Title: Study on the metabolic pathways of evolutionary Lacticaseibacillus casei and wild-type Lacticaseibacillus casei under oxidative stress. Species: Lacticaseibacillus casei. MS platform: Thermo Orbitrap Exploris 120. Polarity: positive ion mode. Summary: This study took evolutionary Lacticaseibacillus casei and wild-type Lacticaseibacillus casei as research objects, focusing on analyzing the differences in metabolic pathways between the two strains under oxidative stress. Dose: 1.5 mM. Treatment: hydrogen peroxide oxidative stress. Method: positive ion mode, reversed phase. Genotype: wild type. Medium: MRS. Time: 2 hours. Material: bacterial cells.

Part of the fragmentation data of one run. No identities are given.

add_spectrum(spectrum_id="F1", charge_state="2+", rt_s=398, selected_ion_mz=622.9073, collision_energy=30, data=[(133.086,12),(264.268,21),(282.278,8),(300.290,5),(309.279,23),(311.295,100),(312.298,16),(604.606,8),(741.384,5),(785.416,7),(829.441,5),(917.493,69),(918.495,26),(919.591,4),(961.517,11),(963.625,6),(1007.646,10),(1008.653,4),(1051.673,11),(1052.678,5),(1095.699,8),(1227.778,4)])

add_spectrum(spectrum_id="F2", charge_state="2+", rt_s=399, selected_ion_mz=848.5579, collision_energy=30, data=[(177.112,12),(184.073,6),(305.247,5),(309.279,100),(310.282,12),(667.641,7)])

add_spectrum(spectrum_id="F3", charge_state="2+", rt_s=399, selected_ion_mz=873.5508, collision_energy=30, data=[(305.158,4),(309.279,63),(310.281,13),(349.183,5),(393.209,6),(437.236,6),(481.263,8),(525.289,10),(569.316,6),(575.505,5),(873.558,100),(1375.813,4),(1419.800,32),(1420.796,22),(1421.794,6),(1463.855,12),(1464.854,9),(1507.934,6),(1508.939,5),(1551.960,6),(1552.973,4),(1595.986,4)])

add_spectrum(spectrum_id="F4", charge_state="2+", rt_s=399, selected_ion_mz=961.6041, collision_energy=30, data=[(309.279,37),(310.283,6),(349.185,2),(393.210,2),(437.237,3),(481.263,4),(525.287,5),(569.311,4),(613.337,2),(745.518,3),(789.539,3),(833.563,3),(961.608,100),(1551.933,2),(1595.910,15),(1596.906,11),(1597.890,4),(1639.992,4),(1640.983,4),(1684.065,3),(1685.033,2),(1728.063,3)])

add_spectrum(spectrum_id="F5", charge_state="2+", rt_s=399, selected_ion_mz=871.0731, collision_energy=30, data=[(177.112,13),(309.279,100),(310.282,19)])

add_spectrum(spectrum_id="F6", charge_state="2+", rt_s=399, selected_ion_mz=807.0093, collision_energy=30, data=[(184.073,21),(261.132,6),(305.158,8),(309.279,100),(310.282,19),(349.184,7),(393.211,10),(437.236,12),(481.264,17),(525.288,12),(569.309,7),(1287.718,53),(1288.722,32),(1289.722,8),(1331.763,23),(1332.765,13),(1375.857,9),(1376.848,8),(1419.880,11),(1420.867,10),(1463.905,8),(1464.910,6)])

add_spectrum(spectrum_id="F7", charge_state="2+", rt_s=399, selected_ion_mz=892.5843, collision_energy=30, data=[(177.112,12),(309.279,100),(310.282,19),(892.593,7)])

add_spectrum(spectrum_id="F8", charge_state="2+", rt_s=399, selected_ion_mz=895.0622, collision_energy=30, data=[(177.112,5),(305.158,5),(309.279,100),(310.283,14),(349.184,7),(393.210,9),(437.236,11),(481.263,11),(525.289,10),(569.316,9),(701.492,5),(1287.720,5),(1419.848,7),(1463.827,53),(1464.826,25),(1507.878,19),(1508.875,9),(1551.960,10),(1552.963,6),(1595.996,9),(1596.984,6),(1640.004,6)])

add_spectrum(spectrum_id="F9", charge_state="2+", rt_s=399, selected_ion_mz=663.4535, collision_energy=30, data=[(439.203,14),(495.266,100),(496.269,7),(551.329,71),(552.332,5),(607.391,22),(663.461,18)])

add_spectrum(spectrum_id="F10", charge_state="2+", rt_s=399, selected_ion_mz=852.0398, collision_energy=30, data=[(177.113,6),(184.073,12),(305.158,8),(305.247,7),(309.279,100),(310.282,34),(349.184,8),(393.209,10),(437.236,12),(481.263,12),(525.289,13),(569.314,9),(1332.800,6),(1375.773,25),(1376.775,49),(1377.775,23),(1419.813,10),(1420.820,21),(1421.822,7),(1464.908,10),(1508.939,11),(1552.961,9)])

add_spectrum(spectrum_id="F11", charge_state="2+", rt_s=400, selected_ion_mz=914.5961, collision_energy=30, data=[(177.112,13),(309.279,100),(310.282,13)])

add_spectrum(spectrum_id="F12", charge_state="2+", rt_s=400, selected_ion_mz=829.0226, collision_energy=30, data=[(177.112,5),(184.074,8),(305.158,6),(309.279,100),(310.282,17),(349.183,7),(393.209,8),(437.236,11),(481.264,14),(525.290,12),(569.309,7),(648.629,7),(1287.747,5),(1331.745,58),(1332.744,24),(1375.788,24),(1376.793,10),(1419.883,10),(1420.877,6),(1463.913,11),(1464.902,6),(1507.934,8)])

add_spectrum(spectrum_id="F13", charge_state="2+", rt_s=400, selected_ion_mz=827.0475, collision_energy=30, data=[(177.112,11),(184.074,5),(309.279,100),(310.282,18)])

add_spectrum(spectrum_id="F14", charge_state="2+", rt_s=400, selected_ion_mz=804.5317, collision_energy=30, data=[(177.112,11),(184.073,12),(282.279,5),(305.248,5),(309.279,100),(310.282,15),(623.617,14),(624.602,12)])

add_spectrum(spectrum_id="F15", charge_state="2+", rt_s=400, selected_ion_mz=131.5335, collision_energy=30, data=[(78.999,9),(86.096,30),(88.004,12),(90.507,64),(91.505,8),(99.512,52),(100.510,6),(111.020,100),(111.522,7),(112.018,12),(131.533,14)])

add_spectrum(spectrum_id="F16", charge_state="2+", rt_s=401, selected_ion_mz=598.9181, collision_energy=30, data=[(133.086,25),(155.070,4),(177.112,6),(311.295,100),(312.298,20)])

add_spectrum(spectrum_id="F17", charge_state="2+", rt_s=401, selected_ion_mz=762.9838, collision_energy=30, data=[(184.073,100),(185.077,17),(186.078,9),(309.279,40),(310.282,6),(393.210,4),(437.236,5),(457.232,13),(481.262,6),(1199.662,26),(1200.666,11),(1243.694,12),(1244.697,6),(1287.802,5),(1331.831,5)])

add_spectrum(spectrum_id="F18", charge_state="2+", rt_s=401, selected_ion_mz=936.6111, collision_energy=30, data=[(177.112,11),(309.279,100),(310.282,19),(853.516,4),(936.611,21)])

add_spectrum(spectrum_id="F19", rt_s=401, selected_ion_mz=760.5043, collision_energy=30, data=[(89.060,7),(133.086,4),(184.073,100),(309.279,8)])

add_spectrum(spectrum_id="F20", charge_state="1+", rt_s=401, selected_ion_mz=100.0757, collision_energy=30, data=[(59.060,4),(100.076,100)])

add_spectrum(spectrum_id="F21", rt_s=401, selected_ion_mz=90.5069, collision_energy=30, data=[(44.050,100),(72.081,4)])

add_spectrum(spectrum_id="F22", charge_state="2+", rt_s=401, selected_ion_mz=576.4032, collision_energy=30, data=[(133.086,21),(155.070,5),(177.112,6),(265.044,4),(311.295,100),(312.298,16),(334.241,14),(352.252,13)])

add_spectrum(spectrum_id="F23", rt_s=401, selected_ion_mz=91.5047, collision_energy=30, data=[(45.053,100)])

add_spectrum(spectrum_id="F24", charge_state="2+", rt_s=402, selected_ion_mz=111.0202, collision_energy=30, data=[(69.994,6),(78.999,40),(83.997,15),(88.004,25),(90.507,100),(91.009,6),(91.505,10),(99.512,57),(100.510,5),(111.020,68),(115.964,10),(131.534,5),(133.975,6),(138.980,6)])

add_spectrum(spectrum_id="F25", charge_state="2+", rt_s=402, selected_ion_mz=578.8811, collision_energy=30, data=[(133.086,7),(177.055,4),(309.279,5),(311.295,100),(312.298,17),(313.273,10),(697.360,6),(829.441,88),(830.445,25),(873.467,20),(874.470,7),(875.574,6),(919.599,9),(920.607,5),(963.622,10),(964.625,5),(1007.653,8),(1008.661,4),(1139.727,10)])

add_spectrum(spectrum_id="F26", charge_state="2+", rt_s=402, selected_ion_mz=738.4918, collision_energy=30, data=[(177.112,12),(304.264,5),(305.245,5),(306.245,6),(307.259,5),(309.279,100),(310.283,15),(323.295,6),(433.233,24),(457.233,5)])

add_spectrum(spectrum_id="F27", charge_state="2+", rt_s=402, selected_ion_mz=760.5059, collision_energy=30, data=[(184.073,100),(309.279,11)])

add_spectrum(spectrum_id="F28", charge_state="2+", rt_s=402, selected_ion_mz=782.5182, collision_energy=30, data=[(177.112,13),(184.074,36),(264.269,7),(309.279,100),(310.283,14)])

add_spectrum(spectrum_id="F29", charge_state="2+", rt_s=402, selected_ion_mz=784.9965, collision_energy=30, data=[(184.073,100),(309.279,20),(1243.689,12),(1244.693,6),(1287.727,6)])

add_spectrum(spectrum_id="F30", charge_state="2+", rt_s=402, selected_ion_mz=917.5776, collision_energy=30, data=[(309.279,44),(310.283,8),(349.183,3),(393.209,4),(437.236,4),(481.262,5),(525.287,5),(569.312,4),(613.328,2),(745.510,2),(789.535,3),(833.562,4),(917.581,100),(1507.851,18),(1508.851,15),(1509.857,5),(1551.907,6),(1552.913,5),(1595.997,3),(1596.990,2),(1640.013,3),(1641.044,2)])

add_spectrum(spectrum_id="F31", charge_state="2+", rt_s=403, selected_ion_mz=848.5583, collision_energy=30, data=[(177.112,11),(309.279,100),(310.282,13),(667.642,6),(848.548,20)])

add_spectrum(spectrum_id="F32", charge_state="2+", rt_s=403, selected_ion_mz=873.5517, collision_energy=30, data=[(305.158,2),(309.279,51),(310.282,11),(349.183,3),(393.208,4),(437.236,4),(481.262,6),(525.288,6),(569.316,4),(575.503,4),(745.512,3),(789.533,3),(873.559,100),(1419.800,25),(1420.798,18),(1421.789,5),(1463.843,8),(1464.848,5),(1507.934,4),(1508.938,3),(1551.960,4),(1552.962,3)])

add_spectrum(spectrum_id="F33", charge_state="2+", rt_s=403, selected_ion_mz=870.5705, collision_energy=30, data=[(177.112,10),(309.279,100),(310.282,18)])

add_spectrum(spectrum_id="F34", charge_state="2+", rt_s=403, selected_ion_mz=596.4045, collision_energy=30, data=[(133.086,27),(135.117,6),(155.070,6),(177.112,8),(188.107,7),(204.102,100),(307.263,41),(308.267,7),(323.152,16),(338.175,17),(378.207,8),(445.262,9),(512.316,17),(578.586,15),(596.409,55)])

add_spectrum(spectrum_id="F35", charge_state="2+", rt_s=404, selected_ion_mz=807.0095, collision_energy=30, data=[(177.112,5),(184.074,22),(261.131,5),(305.158,6),(305.247,5),(309.279,100),(310.282,15),(349.183,7),(393.211,7),(437.236,11),(481.262,11),(525.288,9),(701.483,5),(1155.627,5),(1287.717,63),(1288.719,31),(1331.753,26),(1332.752,11),(1375.852,8),(1419.881,8),(1463.909,7),(1595.983,6)])

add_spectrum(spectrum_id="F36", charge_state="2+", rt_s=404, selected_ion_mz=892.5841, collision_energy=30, data=[(177.112,10),(309.279,100),(310.282,13),(892.582,23)])

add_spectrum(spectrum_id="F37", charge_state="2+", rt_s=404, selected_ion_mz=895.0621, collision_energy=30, data=[(177.112,5),(305.157,5),(309.279,100),(310.283,17),(349.183,6),(393.209,7),(437.237,7),(481.263,9),(525.288,11),(569.314,7),(745.517,6),(789.538,7),(833.560,7),(1419.850,6),(1463.825,52),(1464.823,28),(1507.877,14),(1508.882,9),(1551.959,7),(1552.971,6),(1595.981,7),(1743.095,6)])

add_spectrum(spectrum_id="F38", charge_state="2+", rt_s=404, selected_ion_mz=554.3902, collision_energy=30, data=[(133.086,25),(155.070,5),(177.112,7),(311.295,100),(312.298,15),(536.543,4),(785.416,4)])

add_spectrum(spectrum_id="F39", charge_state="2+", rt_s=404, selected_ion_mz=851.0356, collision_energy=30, data=[(184.073,6),(305.157,5),(309.279,100),(310.282,17),(349.184,7),(393.209,8),(437.236,7),(481.262,11),(525.288,9),(569.313,6),(701.487,5),(745.506,8),(789.529,5),(1375.771,54),(1376.770,29),(1419.811,19),(1420.818,11),(1463.914,8),(1464.916,6),(1507.938,8),(1508.933,5),(1551.947,7)])

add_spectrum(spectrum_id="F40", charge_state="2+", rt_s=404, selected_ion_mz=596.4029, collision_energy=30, data=[(133.086,32),(135.117,5),(155.071,6),(177.112,9),(188.106,7),(204.102,100),(284.295,5),(307.263,49),(308.268,8),(313.274,5),(323.152,19),(338.175,20),(378.206,10),(444.249,4),(445.260,9),(512.315,17),(578.586,17),(596.409,59)])

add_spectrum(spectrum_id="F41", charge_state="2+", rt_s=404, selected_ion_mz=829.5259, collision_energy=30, data=[(184.073,4),(305.156,3),(309.279,46),(310.282,9),(349.183,3),(393.209,3),(437.236,5),(481.264,5),(525.290,5),(569.316,2),(701.486,3),(745.509,3),(829.534,100),(1331.744,25),(1332.746,16),(1333.743,6),(1375.784,9),(1376.782,6),(1419.881,4),(1463.912,3),(1507.945,3),(1508.941,2)])

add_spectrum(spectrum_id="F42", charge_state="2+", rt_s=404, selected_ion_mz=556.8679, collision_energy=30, data=[(133.086,12),(311.295,100),(312.298,15),(653.329,5),(785.414,88),(786.418,25),(829.440,31),(830.441,9),(831.552,5),(875.573,10),(919.597,12),(920.595,5),(963.625,9),(964.622,5),(1095.702,10),(1096.708,6)])

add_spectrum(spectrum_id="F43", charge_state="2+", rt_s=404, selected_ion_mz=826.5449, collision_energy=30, data=[(177.112,11),(184.073,8),(305.248,4),(309.279,100),(310.282,14)])

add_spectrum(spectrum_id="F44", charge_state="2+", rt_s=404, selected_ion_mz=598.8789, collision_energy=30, data=[(133.086,44),(133.101,9),(135.117,15),(137.133,11),(149.133,8),(177.112,11),(204.102,10),(205.105,9),(263.237,15),(307.263,48),(311.295,65),(312.298,14),(543.479,11),(873.467,100),(874.471,32),(915.561,9),(917.490,29),(918.503,11),(959.593,15),(1003.619,14),(1047.651,10),(1179.734,9)])

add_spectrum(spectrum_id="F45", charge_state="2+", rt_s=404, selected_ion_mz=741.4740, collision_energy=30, data=[(184.074,3),(261.131,2),(305.156,2),(306.279,12),(307.283,7),(309.279,28),(310.282,5),(393.210,3),(437.236,3),(481.263,4),(525.288,2),(741.480,100),(1155.635,18),(1156.636,11),(1157.638,3),(1199.663,10),(1200.661,6),(1243.788,3),(1287.792,2),(1331.831,2),(1463.904,3),(1464.907,2)])

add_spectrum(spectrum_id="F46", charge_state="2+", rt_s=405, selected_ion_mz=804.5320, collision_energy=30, data=[(177.112,10),(184.074,8),(282.279,4),(309.279,100),(310.282,11),(623.617,9),(624.602,11),(804.522,24)])

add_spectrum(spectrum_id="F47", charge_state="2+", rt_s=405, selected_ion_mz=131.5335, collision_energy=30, data=[(78.999,11),(86.096,31),(88.004,12),(90.507,79),(91.009,5),(91.505,11),(99.512,55),(100.510,8),(111.020,100),(111.522,9),(112.018,15),(131.534,12)])

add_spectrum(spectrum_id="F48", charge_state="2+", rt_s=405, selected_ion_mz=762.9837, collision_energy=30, data=[(184.073,100),(185.077,19),(186.078,8),(305.248,6),(309.279,71),(310.283,11),(349.184,5),(393.210,6),(437.236,6),(457.233,15),(481.265,7),(525.290,5),(1111.616,4),(1199.663,47),(1200.661,22),(1243.697,21),(1244.702,11),(1287.792,6),(1331.832,6),(1375.850,6),(1507.921,7)])

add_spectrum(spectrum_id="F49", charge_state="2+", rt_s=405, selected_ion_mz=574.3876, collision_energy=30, data=[(121.101,6),(123.116,11),(129.055,4),(131.070,8),(133.086,62),(135.117,6),(137.133,5),(149.133,5),(155.070,17),(167.143,5),(173.081,7),(175.097,4),(177.112,17),(199.095,4),(245.226,6),(263.237,7),(264.270,6),(289.254,5),(292.300,14),(307.263,100),(308.267,16),(309.279,6)])

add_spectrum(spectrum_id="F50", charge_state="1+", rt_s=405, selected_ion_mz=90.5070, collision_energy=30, data=[(44.049,100),(72.081,5)])

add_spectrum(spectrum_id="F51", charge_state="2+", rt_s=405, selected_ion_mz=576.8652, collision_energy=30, data=[(121.101,5),(123.117,9),(124.007,5),(133.086,24),(135.117,5),(155.071,5),(177.112,8),(265.045,15),(307.263,23),(311.295,100),(312.298,19),(334.242,21),(352.251,21),(829.440,62),(830.442,18),(871.548,5),(873.466,25),(874.471,9),(915.565,6),(959.597,7),(1003.620,6),(1135.699,6)])

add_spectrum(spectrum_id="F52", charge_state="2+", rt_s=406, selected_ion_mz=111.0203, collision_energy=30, data=[(69.994,5),(78.999,40),(83.997,14),(88.004,23),(90.507,100),(91.009,7),(91.505,10),(99.512,57),(100.510,5),(111.020,65),(115.964,10),(131.533,7),(133.975,5),(138.980,8)])

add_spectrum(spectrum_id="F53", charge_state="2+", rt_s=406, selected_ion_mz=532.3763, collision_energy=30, data=[(111.044,4),(133.086,22),(155.070,6),(177.112,6),(307.262,5),(311.295,100),(312.298,14),(741.388,20),(785.414,12),(1047.643,6)])

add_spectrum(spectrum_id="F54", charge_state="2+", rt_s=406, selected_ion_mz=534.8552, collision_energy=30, data=[(133.086,6),(311.295,100),(312.298,17),(609.310,6),(741.388,89),(742.391,25),(785.414,38),(786.417,10),(831.542,9),(875.571,13),(876.568,5),(919.592,12),(920.602,4),(1047.647,10),(1051.675,18),(1052.679,10)])

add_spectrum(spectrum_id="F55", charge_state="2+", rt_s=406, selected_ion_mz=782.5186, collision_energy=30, data=[(177.112,10),(184.073,26),(264.269,5),(309.279,100),(310.283,14)])

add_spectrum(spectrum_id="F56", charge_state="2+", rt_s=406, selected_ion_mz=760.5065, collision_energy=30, data=[(184.073,100),(309.279,16)])

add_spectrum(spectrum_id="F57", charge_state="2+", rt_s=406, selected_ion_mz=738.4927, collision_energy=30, data=[(177.112,11),(305.247,6),(306.244,6),(307.257,5),(309.279,100),(310.282,16),(433.233,14)])

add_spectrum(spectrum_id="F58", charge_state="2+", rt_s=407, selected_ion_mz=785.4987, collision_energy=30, data=[(184.073,100),(185.077,7),(309.279,42),(310.282,8),(785.498,52),(1243.689,25),(1244.691,15),(1245.697,4),(1287.724,11),(1288.723,6)])

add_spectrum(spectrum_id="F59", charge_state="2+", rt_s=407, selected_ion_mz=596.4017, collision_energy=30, data=[(133.086,30),(135.117,4),(155.071,6),(177.112,8),(188.107,4),(204.102,100),(307.263,61),(308.266,7),(313.273,5),(323.151,18),(338.175,12),(378.207,7),(445.260,6),(512.315,15),(578.587,15),(596.410,46)])

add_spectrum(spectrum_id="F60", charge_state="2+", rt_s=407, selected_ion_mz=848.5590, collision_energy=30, data=[(177.112,11),(184.073,4),(309.279,100),(310.282,20)])
